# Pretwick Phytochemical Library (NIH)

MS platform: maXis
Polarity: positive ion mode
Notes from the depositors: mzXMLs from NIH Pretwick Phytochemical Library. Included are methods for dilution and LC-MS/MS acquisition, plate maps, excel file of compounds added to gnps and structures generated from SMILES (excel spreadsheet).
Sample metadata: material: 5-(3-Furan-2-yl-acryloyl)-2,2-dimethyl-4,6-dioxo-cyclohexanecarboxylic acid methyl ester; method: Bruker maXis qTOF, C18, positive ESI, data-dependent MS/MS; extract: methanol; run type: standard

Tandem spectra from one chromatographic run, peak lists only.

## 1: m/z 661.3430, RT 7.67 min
<peaks>
<ion mz="132.9862" int="100"/>
<ion mz="184.8851" int="84"/>
<ion mz="265.0760" int="60"/>
<ion mz="301.1290" int="86"/>
<ion mz="309.2787" int="64"/>
<ion mz="311.3050" int="60"/>
<ion mz="329.2543" int="64"/>
<ion mz="339.2601" int="76"/>
<ion mz="402.9958" int="62"/>
<ion mz="551.3107" int="79"/>
<ion mz="559.4510" int="73"/>
<ion mz="607.3724" int="60"/>
<ion mz="622.5085" int="65"/>
<ion mz="636.7207" int="68"/>
</peaks>

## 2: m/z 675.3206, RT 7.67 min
<peaks>
<ion mz="135.1245" int="87"/>
<ion mz="211.1118" int="95"/>
<ion mz="226.9467" int="82"/>
<ion mz="228.9087" int="76"/>
<ion mz="238.9132" int="80"/>
<ion mz="239.0916" int="84"/>
<ion mz="324.8166" int="100"/>
<ion mz="335.2180" int="71"/>
<ion mz="373.9308" int="82"/>
<ion mz="601.5643" int="80"/>
<ion mz="631.4436" int="96"/>
<ion mz="648.4907" int="80"/>
<ion mz="672.4986" int="87"/>
<ion mz="673.0669" int="100"/>
</peaks>

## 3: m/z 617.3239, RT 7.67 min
<peaks>
<ion mz="129.9830" int="67"/>
<ion mz="158.9642" int="90"/>
<ion mz="171.1003" int="73"/>
<ion mz="179.9858" int="78"/>
<ion mz="305.1103" int="73"/>
<ion mz="415.1882" int="63"/>
<ion mz="466.2478" int="85"/>
<ion mz="504.3486" int="73"/>
<ion mz="517.6832" int="87"/>
<ion mz="542.1787" int="73"/>
<ion mz="582.7932" int="100"/>
<ion mz="613.9809" int="90"/>
<ion mz="615.4528" int="78"/>
<ion mz="615.7194" int="75"/>
</peaks>

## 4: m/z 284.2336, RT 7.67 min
<peaks>
<ion mz="100.0779" int="98"/>
<ion mz="159.1213" int="57"/>
<ion mz="264.1986" int="100"/>
<ion mz="266.1139" int="69"/>
<ion mz="267.1278" int="14"/>
</peaks>

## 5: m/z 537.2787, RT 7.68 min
<peaks>
<ion mz="135.0021" int="86"/>
<ion mz="145.9665" int="82"/>
<ion mz="147.0674" int="91"/>
<ion mz="165.8464" int="79"/>
<ion mz="173.0757" int="71"/>
<ion mz="184.8836" int="84"/>
<ion mz="199.1136" int="80"/>
<ion mz="274.8004" int="71"/>
<ion mz="278.7903" int="73"/>
<ion mz="304.1971" int="79"/>
<ion mz="369.2049" int="100"/>
<ion mz="427.3777" int="73"/>
<ion mz="441.3012" int="79"/>
<ion mz="501.7602" int="71"/>
</peaks>

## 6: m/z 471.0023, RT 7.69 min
<peaks>
<ion mz="116.0515" int="100"/>
<ion mz="141.8720" int="19"/>
<ion mz="172.1166" int="61"/>
<ion mz="173.1213" int="22"/>
<ion mz="219.0890" int="26"/>
<ion mz="221.0405" int="20"/>
<ion mz="251.0424" int="19"/>
<ion mz="307.1104" int="22"/>
<ion mz="329.1824" int="21"/>
<ion mz="333.1300" int="27"/>
<ion mz="341.3238" int="27"/>
<ion mz="372.2666" int="26"/>
<ion mz="383.3259" int="21"/>
<ion mz="467.8139" int="19"/>
</peaks>

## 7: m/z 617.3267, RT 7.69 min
<peaks>
<ion mz="153.0967" int="61"/>
<ion mz="192.9445" int="73"/>
<ion mz="240.9618" int="74"/>
<ion mz="277.0252" int="74"/>
<ion mz="284.8139" int="59"/>
<ion mz="310.3124" int="59"/>
<ion mz="461.1869" int="64"/>
<ion mz="573.3673" int="79"/>
<ion mz="581.8477" int="100"/>
<ion mz="584.8953" int="67"/>
<ion mz="585.3622" int="70"/>
<ion mz="595.6828" int="77"/>
<ion mz="597.7150" int="76"/>
<ion mz="611.2836" int="62"/>
</peaks>

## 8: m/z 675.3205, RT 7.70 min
<peaks>
<ion mz="99.0315" int="72"/>
<ion mz="158.9658" int="97"/>
<ion mz="165.1039" int="100"/>
<ion mz="184.8917" int="69"/>
<ion mz="216.8324" int="67"/>
<ion mz="249.1319" int="82"/>
<ion mz="268.9136" int="70"/>
<ion mz="275.0908" int="67"/>
<ion mz="336.9270" int="74"/>
<ion mz="379.1912" int="79"/>
<ion mz="409.9256" int="77"/>
<ion mz="475.8503" int="67"/>
<ion mz="537.3848" int="72"/>
<ion mz="673.5123" int="74"/>
</peaks>

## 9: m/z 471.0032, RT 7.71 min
<peaks>
<ion mz="116.0528" int="59"/>
<ion mz="117.0893" int="17"/>
<ion mz="129.9674" int="17"/>
<ion mz="129.9923" int="20"/>
<ion mz="151.9637" int="17"/>
<ion mz="157.0846" int="17"/>
<ion mz="172.1147" int="100"/>
<ion mz="173.1171" int="31"/>
<ion mz="177.0134" int="24"/>
<ion mz="221.1028" int="16"/>
<ion mz="309.1148" int="16"/>
<ion mz="373.1622" int="17"/>
<ion mz="426.4159" int="16"/>
<ion mz="429.2893" int="21"/>
</peaks>

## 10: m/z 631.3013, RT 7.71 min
<peaks>
<ion mz="133.0989" int="73"/>
<ion mz="257.1335" int="67"/>
<ion mz="269.0999" int="66"/>
<ion mz="327.3005" int="80"/>
<ion mz="360.8817" int="75"/>
<ion mz="362.9262" int="84"/>
<ion mz="465.7503" int="70"/>
<ion mz="533.2820" int="83"/>
<ion mz="569.3907" int="69"/>
<ion mz="598.9256" int="95"/>
<ion mz="601.5020" int="100"/>
<ion mz="628.3380" int="72"/>
<ion mz="628.9218" int="66"/>
<ion mz="629.6208" int="75"/>
</peaks>

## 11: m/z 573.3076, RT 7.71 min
<peaks>
<ion mz="141.0531" int="82"/>
<ion mz="158.9635" int="100"/>
<ion mz="217.0378" int="94"/>
<ion mz="227.1541" int="94"/>
<ion mz="240.9545" int="75"/>
<ion mz="242.8364" int="75"/>
<ion mz="256.2693" int="75"/>
<ion mz="385.1481" int="96"/>
<ion mz="453.8738" int="92"/>
<ion mz="503.4115" int="75"/>
<ion mz="540.3370" int="90"/>
<ion mz="562.0913" int="78"/>
<ion mz="566.3696" int="80"/>
<ion mz="571.3833" int="90"/>
</peaks>

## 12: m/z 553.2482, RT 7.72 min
<peaks>
<ion mz="137.9643" int="34"/>
<ion mz="183.0590" int="41"/>
<ion mz="185.0787" int="36"/>
<ion mz="198.0872" int="34"/>
<ion mz="198.9649" int="38"/>
<ion mz="207.1749" int="36"/>
<ion mz="226.9591" int="40"/>
<ion mz="252.1411" int="36"/>
<ion mz="298.3459" int="46"/>
<ion mz="299.3493" int="36"/>
<ion mz="311.2986" int="34"/>
<ion mz="550.6281" int="100"/>
<ion mz="551.3676" int="58"/>
<ion mz="551.6313" int="47"/>
</peaks>

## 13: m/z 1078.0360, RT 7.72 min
<peaks>
<ion mz="344.2313" int="92"/>
<ion mz="354.2657" int="84"/>
<ion mz="357.0620" int="77"/>
<ion mz="364.9384" int="66"/>
<ion mz="410.1552" int="69"/>
<ion mz="424.7408" int="67"/>
<ion mz="493.1670" int="100"/>
<ion mz="538.4142" int="74"/>
<ion mz="651.8819" int="80"/>
<ion mz="689.7177" int="88"/>
<ion mz="700.9219" int="67"/>
<ion mz="712.9496" int="77"/>
<ion mz="758.9056" int="67"/>
<ion mz="1075.6804" int="85"/>
</peaks>

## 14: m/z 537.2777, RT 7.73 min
<peaks>
<ion mz="184.8833" int="55"/>
<ion mz="215.1626" int="58"/>
<ion mz="241.1122" int="63"/>
<ion mz="285.2410" int="62"/>
<ion mz="288.0208" int="60"/>
<ion mz="312.3249" int="63"/>
<ion mz="315.1839" int="65"/>
<ion mz="347.0917" int="100"/>
<ion mz="369.2054" int="55"/>
<ion mz="370.2271" int="55"/>
<ion mz="431.1843" int="55"/>
<ion mz="527.6946" int="94"/>
<ion mz="534.3951" int="80"/>
<ion mz="534.8506" int="86"/>
</peaks>

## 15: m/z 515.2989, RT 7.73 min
<peaks>
<ion mz="115.0182" int="32"/>
<ion mz="116.0579" int="33"/>
<ion mz="118.0237" int="32"/>
<ion mz="119.0464" int="40"/>
<ion mz="128.1451" int="33"/>
<ion mz="135.0000" int="42"/>
<ion mz="143.0160" int="100"/>
<ion mz="168.1536" int="33"/>
<ion mz="172.1161" int="67"/>
<ion mz="270.2373" int="38"/>
<ion mz="301.2127" int="32"/>
<ion mz="318.7875" int="33"/>
<ion mz="319.3883" int="39"/>
<ion mz="379.9090" int="33"/>
</peaks>

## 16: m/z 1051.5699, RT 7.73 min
<peaks>
<ion mz="226.9489" int="6"/>
<ion mz="287.1061" int="5"/>
<ion mz="350.0606" int="5"/>
<ion mz="480.3898" int="4"/>
<ion mz="534.3583" int="4"/>
<ion mz="536.3660" int="4"/>
<ion mz="537.2652" int="4"/>
<ion mz="537.3934" int="100"/>
<ion mz="537.5281" int="4"/>
<ion mz="538.3959" int="47"/>
<ion mz="539.3940" int="13"/>
<ion mz="539.9348" int="5"/>
<ion mz="540.3968" int="9"/>
<ion mz="558.3984" int="4"/>
</peaks>

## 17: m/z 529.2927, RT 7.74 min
<peaks>
<ion mz="143.0147" int="68"/>
<ion mz="147.0845" int="79"/>
<ion mz="157.0872" int="63"/>
<ion mz="194.9987" int="98"/>
<ion mz="255.2319" int="64"/>
<ion mz="412.3393" int="84"/>
<ion mz="437.0518" int="96"/>
<ion mz="444.3507" int="64"/>
<ion mz="471.1003" int="100"/>
<ion mz="482.3890" int="68"/>
<ion mz="484.3806" int="80"/>
<ion mz="490.2943" int="61"/>
<ion mz="526.4929" int="68"/>
<ion mz="526.5431" int="63"/>
</peaks>

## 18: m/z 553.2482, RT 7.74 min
<peaks>
<ion mz="110.0696" int="34"/>
<ion mz="153.0919" int="28"/>
<ion mz="176.9314" int="30"/>
<ion mz="212.0474" int="28"/>
<ion mz="225.0743" int="30"/>
<ion mz="226.0816" int="29"/>
<ion mz="246.2791" int="27"/>
<ion mz="250.8836" int="32"/>
<ion mz="299.3573" int="29"/>
<ion mz="331.1791" int="28"/>
<ion mz="410.2324" int="28"/>
<ion mz="550.3481" int="28"/>
<ion mz="550.6220" int="100"/>
<ion mz="551.6324" int="35"/>
</peaks>

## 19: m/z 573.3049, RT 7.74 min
<peaks>
<ion mz="114.0810" int="100"/>
<ion mz="184.8848" int="86"/>
<ion mz="198.9987" int="71"/>
<ion mz="275.0318" int="91"/>
<ion mz="314.2800" int="64"/>
<ion mz="354.9293" int="95"/>
<ion mz="371.1681" int="69"/>
<ion mz="390.8010" int="69"/>
<ion mz="432.3671" int="72"/>
<ion mz="533.3375" int="66"/>
<ion mz="570.3887" int="67"/>
<ion mz="571.3160" int="74"/>
<ion mz="571.3810" int="90"/>
<ion mz="571.4479" int="74"/>
</peaks>

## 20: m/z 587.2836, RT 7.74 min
<peaks>
<ion mz="157.0872" int="82"/>
<ion mz="199.0942" int="79"/>
<ion mz="226.9503" int="100"/>
<ion mz="255.2185" int="98"/>
<ion mz="282.2807" int="84"/>
<ion mz="297.2708" int="68"/>
<ion mz="311.3128" int="66"/>
<ion mz="320.0110" int="69"/>
<ion mz="417.8172" int="66"/>
<ion mz="463.0657" int="76"/>
<ion mz="584.0156" int="77"/>
<ion mz="584.3713" int="66"/>
<ion mz="584.8528" int="73"/>
<ion mz="585.3871" int="98"/>
</peaks>

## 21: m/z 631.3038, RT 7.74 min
<peaks>
<ion mz="126.0250" int="41"/>
<ion mz="155.9692" int="45"/>
<ion mz="177.0347" int="47"/>
<ion mz="177.0824" int="52"/>
<ion mz="184.8866" int="43"/>
<ion mz="205.0875" int="54"/>
<ion mz="205.1690" int="43"/>
<ion mz="223.0990" int="47"/>
<ion mz="226.9532" int="45"/>
<ion mz="252.8750" int="41"/>
<ion mz="266.1405" int="47"/>
<ion mz="545.3683" int="42"/>
<ion mz="553.4385" int="41"/>
<ion mz="598.3874" int="100"/>
</peaks>

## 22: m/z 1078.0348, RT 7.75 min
<peaks>
<ion mz="158.9635" int="63"/>
<ion mz="175.9543" int="68"/>
<ion mz="223.0604" int="68"/>
<ion mz="263.0327" int="66"/>
<ion mz="303.0634" int="73"/>
<ion mz="341.0669" int="60"/>
<ion mz="362.9188" int="100"/>
<ion mz="435.1649" int="58"/>
<ion mz="437.2307" int="64"/>
<ion mz="538.2390" int="71"/>
<ion mz="675.1247" int="82"/>
<ion mz="767.8193" int="59"/>
<ion mz="850.7586" int="62"/>
<ion mz="958.6962" int="59"/>
</peaks>

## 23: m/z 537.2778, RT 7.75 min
<peaks>
<ion mz="136.0007" int="55"/>
<ion mz="157.0123" int="43"/>
<ion mz="200.9489" int="44"/>
<ion mz="253.2642" int="40"/>
<ion mz="285.2946" int="41"/>
<ion mz="328.2625" int="42"/>
<ion mz="369.1963" int="51"/>
<ion mz="370.2077" int="52"/>
<ion mz="372.1709" int="100"/>
<ion mz="437.2180" int="43"/>
<ion mz="459.4665" int="43"/>
<ion mz="495.3616" int="48"/>
<ion mz="511.0806" int="51"/>
<ion mz="530.5417" int="43"/>
</peaks>

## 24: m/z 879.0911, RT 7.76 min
<peaks>
<ion mz="116.0530" int="15"/>
<ion mz="128.1428" int="3"/>
<ion mz="172.1155" int="51"/>
<ion mz="173.1183" int="6"/>
<ion mz="174.1107" int="3"/>
<ion mz="268.0250" int="3"/>
<ion mz="286.0349" int="8"/>
<ion mz="288.0324" int="3"/>
<ion mz="471.1056" int="100"/>
<ion mz="472.1065" int="27"/>
<ion mz="473.1025" int="63"/>
<ion mz="474.1033" int="10"/>
<ion mz="475.0999" int="5"/>
</peaks>

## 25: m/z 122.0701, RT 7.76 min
<peaks>
<ion mz="105.9372" int="11"/>
<ion mz="106.0653" int="78"/>
<ion mz="107.0750" int="100"/>
<ion mz="107.9956" int="32"/>
<ion mz="108.0762" int="47"/>
<ion mz="120.0756" int="29"/>
</peaks>

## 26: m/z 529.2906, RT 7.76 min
<peaks>
<ion mz="123.1173" int="69"/>
<ion mz="140.1398" int="85"/>
<ion mz="142.9313" int="74"/>
<ion mz="171.0980" int="93"/>
<ion mz="193.0193" int="72"/>
<ion mz="194.9930" int="69"/>
<ion mz="200.8671" int="80"/>
<ion mz="242.0927" int="96"/>
<ion mz="244.9437" int="89"/>
<ion mz="275.0877" int="72"/>
<ion mz="283.2678" int="91"/>
<ion mz="310.2144" int="100"/>
<ion mz="431.2006" int="72"/>
<ion mz="527.6302" int="91"/>
</peaks>

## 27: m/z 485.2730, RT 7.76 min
<peaks>
<ion mz="142.9313" int="66"/>
<ion mz="151.1062" int="70"/>
<ion mz="156.1431" int="62"/>
<ion mz="247.1351" int="60"/>
<ion mz="296.2866" int="100"/>
<ion mz="333.3810" int="64"/>
<ion mz="386.8568" int="70"/>
<ion mz="403.3602" int="75"/>
<ion mz="451.3968" int="64"/>
<ion mz="453.1787" int="91"/>
<ion mz="479.8793" int="87"/>
<ion mz="483.2716" int="85"/>
<ion mz="483.3393" int="79"/>
<ion mz="483.3822" int="60"/>
</peaks>

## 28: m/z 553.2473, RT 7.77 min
<peaks>
<ion mz="129.9901" int="22"/>
<ion mz="155.0682" int="19"/>
<ion mz="165.0529" int="20"/>
<ion mz="167.0610" int="21"/>
<ion mz="208.0725" int="18"/>
<ion mz="243.9417" int="20"/>
<ion mz="282.1468" int="21"/>
<ion mz="313.1713" int="20"/>
<ion mz="379.2160" int="20"/>
<ion mz="490.3256" int="20"/>
<ion mz="494.2769" int="19"/>
<ion mz="550.6241" int="100"/>
<ion mz="551.3364" int="25"/>
<ion mz="551.6143" int="33"/>
</peaks>

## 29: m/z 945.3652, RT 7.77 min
<peaks>
<ion mz="214.1215" int="8"/>
<ion mz="227.0774" int="26"/>
<ion mz="228.2051" int="8"/>
<ion mz="312.8490" int="8"/>
<ion mz="431.1660" int="32"/>
<ion mz="448.2479" int="9"/>
<ion mz="477.3322" int="9"/>
<ion mz="515.0793" int="8"/>
<ion mz="535.5916" int="9"/>
<ion mz="537.3942" int="100"/>
<ion mz="538.4004" int="42"/>
<ion mz="539.3998" int="16"/>
<ion mz="765.9835" int="10"/>
<ion mz="884.3395" int="8"/>
</peaks>

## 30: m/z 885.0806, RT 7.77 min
<peaks>
<ion mz="116.0529" int="25"/>
<ion mz="128.1425" int="8"/>
<ion mz="129.1488" int="5"/>
<ion mz="172.1153" int="44"/>
<ion mz="173.1192" int="12"/>
<ion mz="174.1122" int="13"/>
<ion mz="268.0268" int="4"/>
<ion mz="288.0302" int="10"/>
<ion mz="471.1024" int="24"/>
<ion mz="472.1091" int="15"/>
<ion mz="473.1025" int="100"/>
<ion mz="474.1076" int="38"/>
<ion mz="475.1015" int="38"/>
<ion mz="476.1006" int="11"/>
</peaks>
